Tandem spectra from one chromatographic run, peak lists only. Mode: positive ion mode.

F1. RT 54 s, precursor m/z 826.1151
145.0809; 5 | 146.0605; 11 | 164.0459; 6 | 187.0988; 9 | 188.0706; 24 | 203.0265; 6 | 205.0984; 39 | 226.9145; 6 | 227.0317; 9 | 243.9407; 7 | 290.9803; 7 | 294.9335; 6 | 300.2451; 8 | 314.9552; 5 | 351.9271; 6 | 351.9637; 6 | 386.4319; 6 | 396.9539; 7 | 401.0020; 6 | 413.0451; 7 | 415.7556; 6 | 427.5228; 6 | 427.9890; 7 | 519.0975; 5 | 525.0155; 6 | 596.5634; 8 | 606.6479; 6 | 621.9033; 6 | 622.0253; 100 | 623.0397; 17 | 633.0485; 6 | 642.0874; 6 | 644.0072; 36 | 655.1505; 6 | 671.3911; 7 | 755.2542; 6

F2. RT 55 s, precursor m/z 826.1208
146.0535; 6 | 148.0636; 3 | 182.9694; 3 | 188.0714; 26 | 203.0620; 4 | 205.0794; 4 | 205.1012; 7 | 206.0996; 8 | 227.9918; 3 | 241.9454; 3 | 255.0414; 4 | 264.0098; 3 | 285.9462; 4 | 290.9264; 3 | 393.9742; 5 | 430.0149; 3 | 438.0019; 3 | 443.9922; 3 | 455.9572; 3 | 457.9860; 3 | 464.0079; 4 | 477.9962; 3 | 494.9666; 3 | 515.5628; 3 | 539.5851; 4 | 539.9934; 4 | 556.1342; 3 | 558.0092; 3 | 606.5472; 3 | 622.0281; 100 | 623.0362; 18 | 624.0024; 3 | 643.0692; 4 | 644.0038; 6 | 644.9837; 3 | 682.5967; 3

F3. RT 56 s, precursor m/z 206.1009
118.0647; 8 | 132.0818; 3 | 142.0669; 2 | 143.0730; 4 | 144.0808; 7 | 146.0604; 32 | 147.0626; 2 | 159.0913; 6 | 170.0609; 3 | 188.0706; 100 | 189.0741; 15

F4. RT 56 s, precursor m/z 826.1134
170.0600; 8 | 183.9455; 3 | 188.0718; 28 | 193.0865; 3 | 203.0470; 3 | 205.1000; 17 | 206.0954; 5 | 227.0667; 4 | 228.9804; 4 | 229.9246; 4 | 270.9026; 3 | 274.8995; 4 | 315.0239; 4 | 321.0539; 3 | 330.9077; 3 | 333.8604; 3 | 368.9083; 4 | 381.0179; 3 | 430.7875; 4 | 475.4327; 5 | 476.0049; 7 | 477.9897; 8 | 540.0015; 9 | 569.0986; 5 | 622.0294; 100 | 623.0259; 13 | 624.0411; 7 | 644.0023; 4 | 645.0143; 4 | 648.0615; 4 | 659.5745; 3 | 673.7422; 3 | 680.0110; 4 | 682.0622; 5 | 689.8585; 3 | 706.0667; 3

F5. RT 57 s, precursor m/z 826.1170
118.0653; 3 | 159.0914; 3 | 160.0956; 3 | 188.0758; 14 | 189.0689; 3 | 203.8838; 2 | 205.0947; 15 | 206.1014; 5 | 207.0468; 3 | 229.9564; 3 | 245.9392; 2 | 276.0177; 3 | 348.9079; 2 | 375.9109; 4 | 388.9512; 3 | 393.9755; 4 | 436.0204; 3 | 439.0651; 3 | 439.9921; 3 | 445.9773; 3 | 453.0741; 4 | 475.9877; 3 | 540.0015; 4 | 542.2151; 3 | 549.0406; 3 | 558.0186; 5 | 616.8942; 3 | 622.0283; 100 | 623.0330; 19 | 634.4150; 3 | 644.0145; 8 | 644.5613; 3 | 704.9283; 3 | 706.0727; 3 | 724.0936; 3 | 752.3264; 4

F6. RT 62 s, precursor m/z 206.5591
102.9694; 4 | 105.0331; 2 | 110.9730; 4 | 115.0534; 3 | 116.0545; 3 | 117.0616; 4 | 118.0654; 31 | 127.0487; 3 | 130.0691; 3 | 132.0802; 17 | 140.0484; 2 | 140.9811; 3 | 142.0651; 3 | 143.0702; 7 | 144.0798; 29 | 145.0694; 4 | 145.0819; 4 | 146.0611; 57 | 147.0615; 11 | 159.0946; 14 | 160.0732; 2 | 160.0963; 3 | 161.0102; 2 | 170.0132; 3 | 170.0618; 8 | 170.9636; 3 | 171.0612; 5 | 178.9881; 2 | 180.1022; 3 | 188.0713; 100 | 189.0752; 29 | 195.0599; 4 | 195.1142; 3 | 204.0563; 3

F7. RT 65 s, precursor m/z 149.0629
99.0431; 7 | 105.0338; 14 | 106.0368; 10 | 122.0227; 5 | 128.0249; 7 | 130.0083; 6 | 140.0301; 5 | 145.9905; 9 | 149.0606; 100

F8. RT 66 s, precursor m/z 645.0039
140.9840; 33 | 177.0022; 38 | 215.0237; 30 | 217.0090; 36 | 223.1523; 43 | 234.9189; 38 | 261.0534; 28 | 291.0522; 69 | 295.9410; 33 | 299.0787; 26 | 313.2009; 44 | 316.9340; 38 | 333.0225; 33 | 333.1685; 26 | 341.8385; 36 | 364.8990; 26 | 368.9760; 36 | 383.0844; 30 | 413.8174; 44 | 413.9142; 46 | 414.8963; 43 | 433.9798; 100 | 467.7331; 38 | 478.0054; 57 | 479.1073; 54 | 495.0391; 46 | 502.1546; 49 | 509.6674; 52 | 523.0623; 57 | 523.1880; 30 | 559.9032; 46 | 569.9156; 28 | 622.0239; 33 | 643.1660; 28

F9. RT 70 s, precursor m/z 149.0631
102.0524; 4 | 102.9703; 3 | 105.0305; 18 | 106.0369; 3 | 119.0183; 4 | 130.0859; 4 | 132.0088; 6 | 144.9795; 3 | 149.0604; 100

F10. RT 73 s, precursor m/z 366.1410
113.0601; 18 | 140.0702; 19 | 152.9796; 16 | 170.1221; 13 | 206.9497; 19 | 208.9852; 13 | 211.1269; 13 | 246.0513; 13 | 246.0940; 16 | 248.1520; 14 | 263.0267; 15 | 265.0401; 18 | 268.1064; 15 | 285.0210; 24 | 288.0865; 11 | 313.0242; 14 | 317.0337; 14 | 318.8641; 20 | 324.9078; 16 | 338.2011; 34 | 345.0486; 19 | 349.0895; 16 | 355.1429; 16 | 366.1357; 100

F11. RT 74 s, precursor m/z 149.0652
99.0015; 25 | 102.0534; 50 | 105.0345; 100 | 105.9695; 28 | 130.0841; 69 | 132.1031; 24

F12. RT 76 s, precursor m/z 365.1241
89.0603; 53 | 127.0189; 79 | 129.0727; 61 | 136.9060; 50 | 160.0111; 87 | 181.0375; 63 | 190.9108; 100 | 201.0194; 82 | 237.9186; 63 | 280.9371; 53 | 288.9330; 71 | 300.8839; 61 | 308.0000; 63 | 315.9274; 61 | 349.1651; 53

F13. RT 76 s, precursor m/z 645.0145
149.0112; 28 | 166.0528; 43 | 179.0466; 40 | 227.9553; 42 | 314.8821; 43 | 341.0443; 30 | 382.3524; 28 | 385.9644; 45 | 389.0579; 43 | 391.8065; 42 | 424.0379; 58 | 446.3273; 48 | 462.8189; 40 | 490.0232; 47 | 550.6959; 42 | 550.9689; 27 | 551.0650; 35 | 560.9595; 38 | 562.5534; 43 | 563.9906; 55 | 566.8647; 27 | 571.0213; 70 | 582.0224; 48 | 618.8613; 30 | 621.7939; 40 | 622.2587; 47 | 645.0093; 100

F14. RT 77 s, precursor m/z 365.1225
90.9990; 66 | 95.0844; 62 | 128.0696; 62 | 171.0771; 91 | 175.1180; 56 | 205.0105; 75 | 219.1629; 87 | 220.0625; 50 | 224.0053; 84 | 224.9694; 62 | 251.0551; 84 | 266.0276; 56 | 275.1013; 50 | 290.9905; 81 | 298.8955; 100 | 319.1434; 75 | 329.9659; 84 | 337.1701; 69 | 340.9227; 81 | 342.8519; 94 | 344.3321; 81 | 345.1188; 94 | 347.0423; 78 | 347.2207; 59 | 354.1593; 59 | 363.2225; 100

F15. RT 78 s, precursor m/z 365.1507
121.1033; 59 | 137.8230; 71 | 201.0096; 49 | 209.0328; 93 | 235.0603; 63 | 238.1740; 44 | 255.1416; 68 | 259.0982; 44 | 269.0404; 46 | 283.9127; 44 | 314.1111; 39 | 314.9745; 49 | 336.9701; 100 | 337.2035; 81 | 339.1894; 46 | 363.1947; 76

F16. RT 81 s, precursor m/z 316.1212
105.0354; 19 | 107.0714; 2 | 127.0764; 3 | 148.1268; 3 | 149.0591; 100 | 150.0627; 19 | 151.0643; 2 | 204.0792; 3 | 226.0706; 2 | 226.1768; 3 | 232.9288; 3 | 244.9926; 3 | 248.8957; 3 | 250.9382; 2 | 266.0643; 3 | 280.2080; 3

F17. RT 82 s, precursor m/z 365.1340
171.0973; 48 | 173.0107; 67 | 179.0052; 55 | 210.9412; 90 | 219.0085; 45 | 219.9906; 45 | 241.0178; 86 | 254.8885; 69 | 272.9186; 100 | 299.0191; 48 | 341.9732; 50 | 344.2057; 60

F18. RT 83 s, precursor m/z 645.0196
197.0139; 64 | 203.0540; 62 | 237.1183; 55 | 260.0417; 38 | 271.9814; 38 | 280.1458; 50 | 337.0999; 100 | 343.0116; 50 | 351.2816; 52 | 408.8223; 50 | 435.0491; 57 | 465.0797; 40 | 466.1175; 43 | 469.0824; 38 | 509.3094; 48 | 515.2020; 40 | 526.0316; 57 | 612.6447; 40 | 615.6345; 76 | 622.0276; 83 | 625.4219; 52 | 641.5130; 88 | 642.2714; 50 | 642.3925; 64

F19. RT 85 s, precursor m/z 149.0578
84.0470; 3 | 90.9001; 6 | 105.0329; 22 | 127.0017; 4 | 127.0514; 6 | 129.9813; 8 | 130.0836; 6 | 133.0070; 5 | 146.0296; 5 | 149.0597; 100

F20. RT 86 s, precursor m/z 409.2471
84.0790; 7 | 84.9591; 5 | 124.9910; 5 | 126.0585; 9 | 136.9308; 5 | 147.0471; 7 | 167.1154; 14 | 179.0020; 6 | 186.9631; 5 | 192.8877; 6 | 195.0356; 7 | 201.0307; 8 | 205.1939; 5 | 215.1344; 21 | 218.0030; 5 | 226.9572; 5 | 231.2121; 7 | 236.0211; 8 | 236.9375; 8 | 251.9850; 5 | 306.0094; 6 | 310.1777; 7 | 311.9732; 9 | 312.1875; 25 | 315.3607; 6 | 323.9309; 11 | 333.0502; 8 | 344.0740; 11 | 350.9002; 7 | 360.2477; 9 | 365.1061; 7 | 380.9199; 5 | 383.9992; 8 | 391.3352; 6 | 409.2424; 100

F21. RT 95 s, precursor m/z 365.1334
106.0649; 10 | 195.0153; 8 | 201.0524; 7 | 215.0634; 12 | 219.1493; 5 | 226.1199; 8 | 227.8503; 6 | 247.0276; 6 | 248.0445; 11 | 274.9204; 9 | 280.8726; 10 | 290.0314; 5 | 297.8867; 8 | 303.0366; 9 | 307.3360; 8 | 312.9992; 11 | 318.0837; 9 | 320.1043; 9 | 337.1776; 14 | 337.2050; 11 | 339.2301; 5 | 359.9807; 7 | 365.1342; 100

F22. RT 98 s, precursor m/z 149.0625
84.9557; 3 | 88.9050; 3 | 91.0199; 3 | 99.0461; 3 | 105.0333; 17 | 109.0999; 3 | 128.0110; 3 | 130.0502; 3 | 132.0034; 3 | 133.0688; 2 | 136.9364; 4 | 149.0605; 100

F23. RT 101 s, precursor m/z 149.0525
80.9927; 15 | 93.0695; 23 | 99.0038; 29 | 105.0328; 100 | 130.0048; 24 | 130.0885; 16 | 132.0047; 15 | 134.9431; 14

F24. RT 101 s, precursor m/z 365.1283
84.9599; 84 | 130.0631; 61 | 165.0047; 63 | 171.9622; 100 | 172.9758; 45 | 177.1653; 45 | 182.9922; 47 | 186.1037; 58 | 187.1309; 53 | 211.0599; 71 | 252.0540; 63 | 272.0523; 71 | 317.2004; 66 | 318.9258; 74 | 319.1966; 45 | 331.2107; 53 | 337.1978; 47 | 349.2016; 71 | 349.9531; 45 | 357.2274; 42 | 363.0044; 74

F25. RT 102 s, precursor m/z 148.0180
77.0398; 17 | 88.0234; 22 | 95.0496; 15 | 97.0287; 29 | 102.0577; 15 | 105.0146; 12 | 105.0351; 100 | 119.0493; 20

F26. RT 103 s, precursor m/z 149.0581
89.9635; 3 | 103.0553; 4 | 105.0123; 3 | 105.0334; 12 | 106.0396; 6 | 128.0129; 2 | 130.0093; 4 | 130.0475; 2 | 130.0854; 2 | 131.0526; 3 | 146.9997; 3 | 149.0610; 100

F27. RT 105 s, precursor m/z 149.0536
80.9928; 34 | 88.0037; 42 | 97.0293; 39 | 102.9707; 25 | 104.0091; 27 | 105.0322; 100 | 107.0583; 30 | 108.0586; 45 | 131.9520; 30

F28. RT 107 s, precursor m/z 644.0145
163.0829; 7 | 179.0147; 4 | 181.0959; 6 | 224.0709; 6 | 230.9829; 4 | 242.9431; 5 | 312.9496; 7 | 318.0664; 5 | 322.9716; 6 | 325.1290; 5 | 331.3675; 6 | 333.1804; 5 | 334.9275; 5 | 337.1026; 12 | 343.0631; 5 | 349.9834; 5 | 358.0689; 5 | 377.0917; 5 | 389.0330; 8 | 419.2689; 7 | 420.1613; 6 | 429.2157; 4 | 466.8500; 6 | 466.9684; 5 | 468.9303; 6 | 507.4868; 5 | 512.0082; 6 | 524.0778; 7 | 527.2987; 5 | 528.7404; 6 | 559.8872; 5 | 582.9915; 5 | 591.8586; 8 | 622.0355; 8 | 641.4938; 6 | 644.0103; 100

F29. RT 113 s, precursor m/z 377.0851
85.0235; 7 | 86.0946; 6 | 125.9945; 6 | 145.0287; 7 | 149.0635; 7 | 163.0434; 4 | 164.9742; 4 | 165.0428; 6 | 175.1116; 5 | 189.0152; 5 | 191.1501; 6 | 195.1212; 4 | 206.9551; 5 | 215.0279; 7 | 215.0540; 23 | 216.9893; 7 | 219.0513; 5 | 261.0858; 6 | 302.0573; 4 | 311.1821; 5 | 321.0455; 6 | 323.1927; 6 | 325.0102; 5 | 337.1904; 4 | 359.0753; 12 | 364.9605; 4 | 374.8977; 5 | 377.0861; 100

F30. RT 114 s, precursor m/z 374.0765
110.0695; 26 | 117.0579; 22 | 133.0898; 17 | 135.0453; 33 | 150.9806; 13 | 157.9509; 20 | 159.1125; 19 | 163.0135; 12 | 163.0378; 100 | 177.0675; 14 | 187.0040; 12 | 202.0016; 20 | 203.0968; 21 | 215.0516; 20 | 221.0534; 15 | 226.1699; 12 | 228.0336; 15 | 229.1080; 17 | 229.9383; 17 | 231.0137; 18 | 240.9480; 13 | 244.0497; 19 | 246.9215; 13 | 269.0958; 14 | 275.0159; 18 | 315.1289; 18 | 322.0469; 18 | 327.0979; 16 | 330.0186; 13 | 330.9146; 16 | 339.0007; 18 | 348.8958; 20 | 349.0080; 15 | 355.1046; 18 | 358.0153; 18 | 359.0735; 15

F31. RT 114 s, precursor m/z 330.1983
86.0981; 14 | 105.0402; 6 | 108.0523; 6 | 116.0744; 9 | 117.0322; 4 | 126.0517; 9 | 136.0592; 5 | 145.0264; 5 | 148.9767; 5 | 149.0591; 100 | 150.0704; 4 | 153.1292; 4 | 156.0777; 11 | 158.9281; 4 | 163.0420; 10 | 165.0541; 5 | 183.1482; 40 | 190.0107; 5 | 195.1174; 5 | 205.0170; 5 | 211.1476; 14 | 225.0393; 6 | 225.1320; 6 | 237.1245; 6 | 255.1344; 5 | 257.0627; 6 | 273.1438; 7 | 274.1598; 11 | 275.0457; 9 | 279.0317; 5 | 279.0664; 6 | 294.1756; 7 | 298.0327; 9 | 306.9709; 4 | 328.1133; 8 | 330.2008; 19

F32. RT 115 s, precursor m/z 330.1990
86.0983; 48 | 92.0679; 7 | 110.0756; 13 | 120.0810; 5 | 126.0548; 18 | 127.0903; 7 | 129.1009; 6 | 133.0870; 6 | 149.0600; 100 | 150.0637; 15 | 153.1299; 6 | 156.0778; 32 | 163.0432; 7 | 177.0526; 5 | 179.0991; 10 | 183.1492; 26 | 195.0932; 7 | 195.1125; 6 | 205.9502; 6 | 211.1435; 41 | 213.1284; 6 | 220.1049; 8 | 248.0446; 6 | 248.1815; 8 | 255.1493; 5 | 274.1565; 51 | 282.0054; 5 | 294.1836; 7 | 313.8950; 5 | 320.6983; 14 | 321.0653; 6 | 323.6689; 5 | 325.0775; 5 | 326.9895; 5 | 328.0021; 6 | 330.1977; 15

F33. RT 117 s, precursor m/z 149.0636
105.0343; 100 | 105.1426; 21 | 122.0178; 19

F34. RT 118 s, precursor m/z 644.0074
143.1080; 9 | 163.0387; 11 | 177.0927; 12 | 201.0026; 8 | 202.0837; 8 | 227.9601; 7 | 249.0329; 9 | 263.0842; 11 | 304.0964; 7 | 308.0751; 9 | 328.9977; 7 | 329.0701; 9 | 330.1026; 8 | 332.2385; 10 | 337.1037; 12 | 342.7502; 13 | 394.0083; 8 | 398.8185; 9 | 399.0625; 8 | 403.1031; 6 | 411.9704; 7 | 425.1979; 8 | 439.1588; 6 | 475.0736; 6 | 476.9438; 6 | 484.0604; 7 | 485.0680; 15 | 490.9310; 6 | 507.0201; 10 | 521.0775; 11 | 530.8973; 6 | 547.3463; 7 | 602.0150; 15 | 610.2985; 6 | 622.0208; 10 | 644.0060; 100

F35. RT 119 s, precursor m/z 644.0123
127.0445; 7 | 204.0761; 5 | 247.0533; 6 | 258.0150; 6 | 261.9633; 7 | 308.1120; 8 | 312.2014; 5 | 331.1408; 5 | 353.1424; 5 | 381.9727; 5 | 404.8533; 4 | 414.1736; 7 | 417.4740; 6 | 422.9119; 4 | 423.1847; 4 | 425.9854; 5 | 426.0508; 6 | 428.9524; 5 | 449.2406; 4 | 466.8448; 7 | 479.7761; 6 | 491.2238; 9 | 493.7842; 5 | 499.9526; 5 | 506.1184; 5 | 529.3231; 5 | 539.8892; 5 | 541.0095; 4 | 557.1663; 6 | 566.7670; 5 | 567.0317; 5 | 583.9608; 5 | 602.0256; 9 | 622.0178; 5 | 641.5108; 5 | 644.0095; 100

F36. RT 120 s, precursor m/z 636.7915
126.0561; 34 | 127.0394; 10 | 138.0520; 28 | 145.0490; 9 | 150.0654; 8 | 165.0087; 8 | 168.0624; 12 | 169.0699; 8 | 186.0750; 37 | 187.1105; 9 | 204.0847; 100 | 205.0889; 13 | 215.1006; 8 | 216.9134; 13 | 231.0831; 9 | 270.0041; 8 | 274.8889; 8 | 292.9252; 9 | 301.2094; 10 | 319.1563; 8 | 322.8130; 9 | 327.0011; 8 | 337.1053; 18 | 338.1121; 8 | 366.4523; 10 | 389.1001; 8 | 415.2471; 8 | 432.9513; 10 | 474.0153; 12 | 524.0141; 9 | 556.1588; 8 | 593.0156; 8 | 601.7844; 10 | 615.3538; 9 | 622.0140; 13 | 635.1393; 8

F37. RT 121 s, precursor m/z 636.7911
81.0340; 4 | 126.0571; 30 | 138.0552; 26 | 168.0633; 11 | 169.1338; 7 | 181.0504; 4 | 186.0743; 22 | 187.0765; 4 | 204.0522; 7 | 204.0869; 100 | 205.0888; 12 | 211.1493; 4 | 216.0702; 4 | 218.0150; 4 | 226.1195; 3 | 230.1122; 10 | 233.1204; 5 | 243.1449; 3 | 261.1315; 6 | 283.9435; 4 | 298.1793; 4 | 311.1641; 6 | 366.1385; 4 | 394.0877; 5 | 405.1603; 4 | 424.1469; 5 | 425.9629; 4 | 466.6809; 5 | 484.2700; 5 | 492.0274; 4 | 498.1354; 4 | 502.8802; 4 | 510.0911; 4 | 554.6168; 4 | 599.4341; 6 | 627.3344; 4

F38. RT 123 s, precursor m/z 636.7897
75.0434; 3 | 84.0485; 4 | 106.0506; 3 | 126.0571; 23 | 136.0790; 3 | 138.0568; 18 | 139.0420; 4 | 143.0795; 4 | 144.0369; 3 | 144.0671; 10 | 168.0692; 4 | 169.1322; 7 | 186.0784; 24 | 187.0795; 5 | 195.0788; 3 | 204.0875; 100 | 205.0210; 4 | 205.0878; 10 | 269.9386; 3 | 280.1653; 5 | 298.1749; 3 | 337.1024; 4 | 403.8697; 4 | 417.1906; 3 | 427.0402; 3 | 427.1588; 4 | 430.4692; 4 | 447.1331; 3 | 471.0699; 3 | 473.0267; 4 | 506.1409; 3 | 561.3021; 5 | 569.2381; 3 | 589.2961; 4 | 593.1688; 3 | 634.3845; 5

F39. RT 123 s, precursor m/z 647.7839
121.0236; 8 | 138.0565; 11 | 167.0803; 8 | 204.0847; 9 | 223.0115; 8 | 224.0593; 11 | 248.0002; 9 | 273.0338; 10 | 313.1440; 13 | 318.9541; 9 | 328.9771; 9 | 336.9075; 11 | 337.1037; 100 | 337.2197; 12 | 338.1204; 43 | 355.0711; 9 | 359.1112; 8 | 360.8578; 8 | 366.1457; 9 | 378.0839; 11 | 382.1300; 8 | 398.1548; 8 | 409.2507; 8 | 434.9470; 8 | 438.8186; 12 | 470.7410; 9 | 478.1736; 8 | 487.1198; 8 | 501.1521; 8 | 507.3897; 9 | 546.8195; 9 | 552.5102; 12 | 556.8298; 11 | 567.2649; 13 | 643.9893; 11 | 645.0043; 11

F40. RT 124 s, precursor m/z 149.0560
78.9954; 43 | 99.0045; 47 | 105.0298; 100 | 107.0180; 55 | 116.0145; 61 | 119.9094; 33 | 125.0630; 59 | 130.0826; 49 | 131.9765; 57 | 132.1037; 67 | 140.9330; 49 | 140.9510; 33

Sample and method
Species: Homo sapiens
Mass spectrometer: impact
Clinical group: healthy
Method: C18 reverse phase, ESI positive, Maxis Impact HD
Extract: ethanol-water (9:1)
Time: day 24
Material: feces
Project: Malawi Legume Study
